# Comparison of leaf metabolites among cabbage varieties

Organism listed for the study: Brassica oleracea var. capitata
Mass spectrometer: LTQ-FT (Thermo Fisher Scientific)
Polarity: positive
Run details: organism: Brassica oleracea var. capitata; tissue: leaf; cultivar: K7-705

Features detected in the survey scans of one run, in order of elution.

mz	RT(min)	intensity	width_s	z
469.352	14.77	2.8e4	9	-
146.063	14.80	5.0e4	28	-
191.121	14.80	3.4e4	33	-
223.558	14.82	8.3e3	14	-
391.284	14.85	1.0e4	61	-
236.184	14.88	4.1e4	15	-
381.035	14.88	1.5e4	15	-
308.000	14.88	1.3e4	20	-
442.206	14.91	4.7e4	13	-
378.039	14.91	3.0e4	28	-
429.132	14.91	2.4e4	5	-
380.236	14.91	1.4e4	23	-
249.206	14.94	1.8e4	27	-
551.351	14.99	2.7e4	144	-
380.037	14.99	1.0e4	27	-
224.185	15.01	1.8e4	15	-
811.903	15.01	9.6e3	28	-
294.263	15.01	9.0e3	19	-
536.197	15.04	5.0e4	12	-
324.207	15.04	1.0e4	20	-
236.184	15.10	4.4e4	21	-
442.202	15.10	3.0e4	7	-
442.194	15.10	2.9e4	7	1
220.117	15.13	1.8e4	8	-
198.185	15.13	1.3e4	20	-
220.114	15.13	1.3e4	8	-
1102.621	15.13	8.5e3	70	-
224.185	15.18	1.5e4	15	-
1125.682	15.18	1.1e4	46	-
1104.706	15.18	8.8e3	13	-
818.395	15.18	8.5e3	11	2
354.076	15.23	4.6e4	10	-
354.070	15.23	3.3e4	11	-
199.987	15.23	2.1e4	12	-
469.353	15.26	3.6e4	49	-
378.039	15.26	3.3e4	10	-
318.154	15.26	1.8e4	10	-
146.063	15.26	1.2e4	18	-
294.263	15.29	1.3e4	36	-
223.559	15.29	8.2e3	19	-
198.185	15.32	1.0e4	17	-
506.186	15.35	1.9e4	9	-
610.273	15.38	1.2e4	16	-
236.184	15.41	4.8e4	41	-
503.187	15.41	2.8e4	10	-
380.037	15.41	1.1e4	10	-
951.261	15.46	3.1e4	9	-
381.035	15.46	2.4e4	34	-
566.208	15.46	1.3e4	11	-
376.042	15.49	3.0e4	225	1
324.207	15.49	1.0e4	33	-
249.206	15.52	2.1e4	49	-
302.196	15.52	1.5e4	6	-
789.169	15.55	2.1e4	8	-
789.193	15.55	1.6e4	8	-
224.185	15.59	1.7e4	11	-
198.185	15.59	1.4e4	23	-
607.265	15.59	1.0e4	43	-
308.000	15.65	9.4e3	27	-
309.997	15.76	1.1e4	80	-
198.185	15.76	1.0e4	9	-
626.278	15.76	8.1e3	41	-
224.185	15.79	1.9e4	20	-
1146.753	15.79	1.7e4	95	1
324.206	15.79	1.1e4	14	-
382.029	15.83	1.6e4	45	-
546.277	15.83	1.4e4	8	-
380.037	15.83	1.1e4	16	-
391.283	15.83	1.0e4	16	-
266.232	15.86	4.5e4	87	-
935.244	15.89	1.3e4	9	-
256.175	15.94	5.8e4	11	-
191.121	15.94	1.5e4	11	-
324.206	15.97	1.3e4	11	-
540.592	15.97	7.7e3	32	-
249.206	16.00	1.7e4	16	-
541.281	16.03	1.6e4	41	-
294.264	16.03	1.3e4	31	-
379.045	16.06	8.3e3	16	-
773.198	16.10	2.6e4	9	-
198.185	16.13	1.4e4	29	-
308.000	16.13	1.2e4	32	-
324.207	16.13	9.7e3	11	-
612.289	16.13	8.7e3	94	-
236.184	16.18	5.0e4	41	-
249.206	16.21	1.7e4	21	-
391.284	16.21	9.9e3	72	-
834.407	16.21	9.2e3	21	-
224.185	16.24	1.9e4	16	-
1113.292	16.27	4.5e4	9	1
342.176	16.27	4.1e4	9	-
355.038	16.27	1.7e4	9	-
382.029	16.27	1.7e4	9	-
355.041	16.30	5.3e4	8	-
324.207	16.30	8.3e3	14	-
298.097	16.33	3.8e4	10	-
610.296	16.33	9.5e3	19	-
469.353	16.37	3.7e4	13	-
198.185	16.37	1.4e4	19	-
812.417	16.37	1.3e4	17	-
378.039	16.41	3.6e4	75	1
199.029	16.41	1.1e4	13	-
495.114	16.41	9.2e3	14	-
834.909	16.41	9.1e3	21	-
224.185	16.44	1.5e4	21	-
376.042	16.47	3.1e4	8	-
1259.350	16.50	4.3e4	7	-
448.181	16.53	1.1e4	7	-
163.123	16.53	9.7e3	13	-
355.086	16.55	8.8e3	9	-
963.376	16.58	4.0e4	13	1
987.461	16.58	2.5e4	16	2
425.066	16.58	2.0e4	9	-
709.197	16.58	1.9e4	9	-
1087.250	16.58	1.5e4	11	-
372.125	16.58	1.3e4	13	-
372.119	16.58	9.4e3	13	-
951.241	16.63	3.3e4	10	-
733.155	16.63	2.1e4	13	-
726.190	16.63	1.2e4	9	-
294.264	16.63	1.0e4	31	-
1101.736	16.63	9.9e3	35	-
309.997	16.66	9.9e3	21	-
730.849	16.68	1.7e4	7	-
308.000	16.68	1.4e4	37	-
198.185	16.68	1.3e4	14	-
1495.722	16.71	1.3e4	231	-
236.184	16.74	4.0e4	14	-
469.353	16.78	4.1e4	28	-
224.185	16.78	1.8e4	30	-
819.414	16.78	1.1e4	35	-
1147.756	16.81	1.4e4	18	-
378.039	16.89	3.5e4	16	-
811.903	16.89	1.0e4	46	-
640.286	16.92	8.9e3	24	-
223.559	16.92	8.7e3	54	-
199.029	16.95	1.0e4	20	-
267.236	16.98	1.1e4	32	-
493.117	16.98	8.5e3	22	-
207.159	16.98	8.3e3	36	-
198.185	17.01	1.3e4	17	-
834.407	17.01	9.6e3	29	-
224.185	17.04	2.1e4	12	-
246.122	17.09	2.8e4	10	-
246.120	17.09	1.4e4	10	-
380.039	17.09	1.1e4	26	-
810.956	17.09	8.9e3	75	-
1102.623	17.09	8.1e3	55	-
205.096	17.12	4.8e4	12	-
236.184	17.12	4.8e4	12	-
205.094	17.12	3.6e4	10	-
308.000	17.12	1.3e4	17	-
381.035	17.17	2.4e4	12	-
378.039	17.20	3.5e4	5	-
469.353	17.20	3.4e4	19	-
1146.753	17.20	1.9e4	36	-
294.264	17.20	1.3e4	28	-
1101.736	17.20	8.0e3	12	-
224.185	17.24	1.7e4	14	-
249.206	17.27	2.2e4	40	-
551.351	17.32	2.6e4	73	-
381.035	17.32	2.1e4	8	-
199.029	17.32	1.2e4	61	-
612.289	17.32	9.4e3	38	-
376.042	17.35	3.9e4	68	-
811.903	17.35	9.1e3	35	-
223.561	17.35	8.4e3	16	-
1141.324	17.41	2.1e4	9	-
382.029	17.41	1.9e4	79	-
995.265	17.41	1.8e4	7	-
308.000	17.41	1.0e4	12	-
1140.655	17.44	8.7e3	42	-
1118.763	17.44	7.9e3	21	-
316.212	17.47	1.4e4	9	-
205.137	17.47	9.9e3	10	-
420.149	17.50	2.2e4	13	-
324.207	17.50	1.1e4	30	-
207.159	17.50	8.7e3	34	-
378.040	17.55	3.4e4	18	1
610.274	17.55	1.8e4	109	1
381.035	17.61	2.5e4	18	-
224.185	17.61	1.6e4	10	-
685.270	17.65	3.4e4	10	-
374.144	17.65	2.3e4	8	-
1125.683	17.65	1.5e4	27	-
249.206	17.68	2.3e4	44	-
399.165	17.71	5.4e4	9	-
434.202	17.71	5.2e4	10	-
876.260	17.71	2.8e4	11	-
381.035	17.74	2.3e4	18	-
294.264	17.74	1.3e4	16	-
224.185	17.79	1.8e4	14	-
198.185	17.79	1.4e4	22	-
380.037	17.79	1.2e4	32	-
545.943	17.79	8.6e3	19	-
309.997	17.82	1.2e4	48	-
834.407	17.82	1.1e4	78	-
626.278	17.82	8.6e3	21	-
382.029	17.85	1.6e4	18	-
812.419	17.88	9.8e3	44	-
469.353	17.91	4.4e4	41	-
308.000	17.91	1.5e4	22	-
549.181	17.91	1.4e4	19	-
531.170	17.94	2.6e4	12	-
235.184	17.94	1.2e4	20	-
236.184	17.97	4.8e4	12	-
979.270	17.97	3.3e4	7	-
380.041	17.97	9.6e3	68	-
540.946	18.05	3.7e4	202	-
1146.753	18.05	2.4e4	27	1
224.185	18.08	2.0e4	43	-
142.097	18.08	9.1e3	35	-
376.042	18.11	3.7e4	26	-
198.185	18.11	1.2e4	28	-
1139.651	18.14	1.5e4	38	-
199.029	18.14	1.5e4	20	-
1118.763	18.14	1.0e4	14	-
294.264	18.17	1.4e4	28	-
1104.704	18.17	8.2e3	47	-
811.402	18.20	2.5e4	46	-
382.029	18.20	2.2e4	27	-
404.155	18.20	1.8e4	9	-
1102.622	18.20	1.0e4	46	-
949.261	18.24	4.4e4	6	-
495.113	18.24	1.4e4	20	-
267.236	18.24	1.1e4	46	-
1140.653	18.24	9.4e3	49	-
378.039	18.32	3.9e4	43	1
339.104	18.32	2.8e4	8	-
356.105	18.35	2.3e4	7	-
610.296	18.35	1.0e4	44	-
249.206	18.45	2.2e4	15	-
819.416	18.45	7.8e3	20	-
876.259	18.48	3.2e4	9	-
318.149	18.48	1.5e4	8	-
406.164	18.48	1.2e4	21	-
372.120	18.48	9.9e3	9	-
372.128	18.51	5.5e4	11	-
355.099	18.51	4.4e4	14	-
726.224	18.51	1.9e4	7	-
318.154	18.51	1.9e4	9	-
963.375	18.51	1.7e4	9	-
372.125	18.51	1.4e4	13	-
381.035	18.53	2.8e4	59	-
198.185	18.53	1.4e4	52	-
308.000	18.53	1.2e4	13	-
380.022	18.56	1.7e4	440	-
223.564	18.56	8.4e3	38	-
388.254	18.59	4.9e4	6	-
387.128	18.59	2.6e4	10	-
324.207	18.59	1.1e4	27	-
479.078	18.62	4.8e4	8	-
199.029	18.62	1.2e4	38	-
399.119	18.67	5.9e4	15	-
513.132	18.67	4.0e4	13	-
1087.352	18.67	3.0e4	13	-
249.206	18.67	1.8e4	18	-
224.185	18.67	1.5e4	18	-
236.180	18.67	1.1e4	59	-
374.144	18.73	3.1e4	10	-
1121.730	18.73	9.8e3	50	-
239.212	18.73	9.6e3	24	-
376.042	18.78	3.6e4	20	-
811.400	18.81	2.1e4	31	-
308.000	18.81	1.2e4	18	-
294.264	18.81	1.2e4	32	-
309.997	18.81	9.8e3	18	-
387.127	18.84	2.9e4	9	-
812.420	18.84	1.1e4	53	-
224.185	18.90	1.7e4	14	-
369.118	18.93	5.8e4	10	-
387.118	18.93	1.4e4	9	-
369.109	18.93	1.2e4	9	-
195.088	18.93	9.1e3	54	-
207.159	18.93	8.1e3	12	-
487.192	18.96	1.9e4	9	-
610.274	18.96	1.7e4	59	-
469.353	19.01	4.5e4	105	-
470.165	19.01	2.5e4	9	-
380.039	19.04	1.2e4	18	-
378.039	19.07	4.3e4	19	-
376.042	19.07	3.8e4	56	-
382.029	19.07	1.8e4	25	-
811.880	19.07	9.0e3	18	-
404.228	19.10	2.3e4	7	-
470.357	19.10	2.1e4	70	-
223.563	19.13	1.1e4	19	-
476.227	19.17	3.6e4	9	-
309.997	19.17	1.3e4	27	-
199.029	19.17	1.2e4	25	-
381.035	19.20	2.5e4	25	-
551.853	19.20	1.8e4	169	-
294.264	19.25	1.1e4	34	-
570.218	19.25	9.6e3	9	-
818.396	19.25	8.9e3	19	-
610.305	19.25	8.6e3	58	-
382.029	19.28	1.9e4	9	-
387.128	19.31	4.1e4	10	-
310.163	19.31	3.1e4	9	-
409.110	19.31	2.0e4	7	-
380.040	19.31	1.2e4	27	-
626.277	19.31	9.9e3	14	-
538.191	19.34	5.2e4	7	-
790.237	19.34	4.4e4	7	1
995.402	19.34	3.9e4	11	1
1003.476	19.34	3.0e4	11	2
225.074	19.34	2.4e4	7	-
225.072	19.34	1.4e4	14	-
612.289	19.34	1.2e4	17	-
795.232	19.34	8.4e3	14	-
404.160	19.37	4.3e4	14	-
457.092	19.37	3.4e4	11	-
374.144	19.37	1.2e4	8	-
790.298	19.37	1.1e4	14	-
309.997	19.37	1.1e4	31	-
235.185	19.40	1.2e4	14	-
387.197	19.44	5.4e4	9	-
387.191	19.48	4.0e4	10	-
819.415	19.48	1.0e4	62	-
142.097	19.55	1.1e4	37	-
904.308	19.58	3.3e4	12	-
382.029	19.58	2.0e4	32	-
224.185	19.58	2.0e4	56	-
249.206	19.58	1.9e4	43	-
531.170	19.61	4.4e4	9	-
381.035	19.61	2.7e4	18	-
294.263	19.61	1.3e4	67	-
818.913	19.67	2.6e4	74	-
198.185	19.67	1.3e4	17	-
199.029	19.67	1.2e4	72	-
811.902	19.67	1.1e4	57	-
626.278	19.72	8.0e3	65	-
381.035	19.75	2.5e4	8	1
387.128	19.75	1.5e4	7	-
339.111	19.75	9.5e3	13	-
476.306	19.77	3.7e4	7	-
322.089	19.77	3.3e4	16	-
551.351	19.77	2.5e4	38	-
322.085	19.77	2.0e4	13	-
308.000	19.77	1.3e4	62	-
930.365	19.80	5.7e4	13	1
660.203	19.80	2.9e4	11	-
1082.316	19.80	1.1e4	9	-
391.284	19.80	1.1e4	41	-
339.116	19.83	1.4e4	17	-
970.956	19.83	1.1e4	9	2
322.095	19.83	9.5e3	13	-
930.308	19.83	8.3e3	16	-
198.185	19.89	1.4e4	15	-
469.353	19.94	4.6e4	14	-
812.418	20.00	1.1e4	50	-
540.593	20.00	9.6e3	19	-
1102.620	20.00	9.3e3	29	-
266.232	20.03	5.5e4	250	-
382.029	20.03	1.5e4	11	-
818.896	20.06	8.7e3	23	-
207.159	20.06	8.1e3	55	-
224.185	20.09	1.9e4	12	-
198.185	20.12	1.8e4	8	-
810.954	20.12	7.9e3	151	-
387.128	20.17	2.2e4	6	-
339.107	20.17	1.8e4	8	-
249.206	20.20	1.8e4	26	-
309.997	20.20	1.5e4	57	-
541.280	20.23	1.9e4	36	-
520.332	20.26	5.3e4	7	-
382.029	20.26	1.9e4	12	-
610.274	20.26	1.7e4	19	-
223.568	20.29	9.2e3	14	-
818.397	20.32	9.2e3	14	-
376.042	20.35	3.6e4	24	1
308.000	20.40	8.4e3	20	-
772.266	20.43	5.3e4	8	-
267.236	20.43	7.9e3	30	-
341.134	20.46	1.6e4	7	-
198.185	20.49	1.0e4	12	-
142.097	20.49	9.5e3	29	-
455.108	20.52	2.9e4	10	-
224.185	20.52	2.1e4	23	-
249.206	20.52	1.9e4	24	-
371.144	20.59	1.5e4	12	-
198.185	20.59	1.4e4	29	-
475.181	20.63	3.9e4	8	-
654.260	20.63	3.6e4	8	-
381.035	20.63	2.8e4	43	-
438.136	20.63	2.5e4	12	-
510.111	20.66	2.1e4	5	-
610.274	20.66	2.0e4	14	-
564.358	20.69	4.7e4	5	-
1102.623	20.69	9.6e3	25	-
1104.705	20.69	8.0e3	69	-
855.256	20.72	2.3e4	7	-
249.206	20.72	1.9e4	23	-
324.207	20.72	1.0e4	52	-
495.114	20.75	1.6e4	29	-
266.232	20.78	5.2e4	46	-
493.117	20.78	1.1e4	104	-
834.407	20.78	1.1e4	41	-
223.564	20.78	9.3e3	22	-
812.417	20.78	8.9e3	15	-
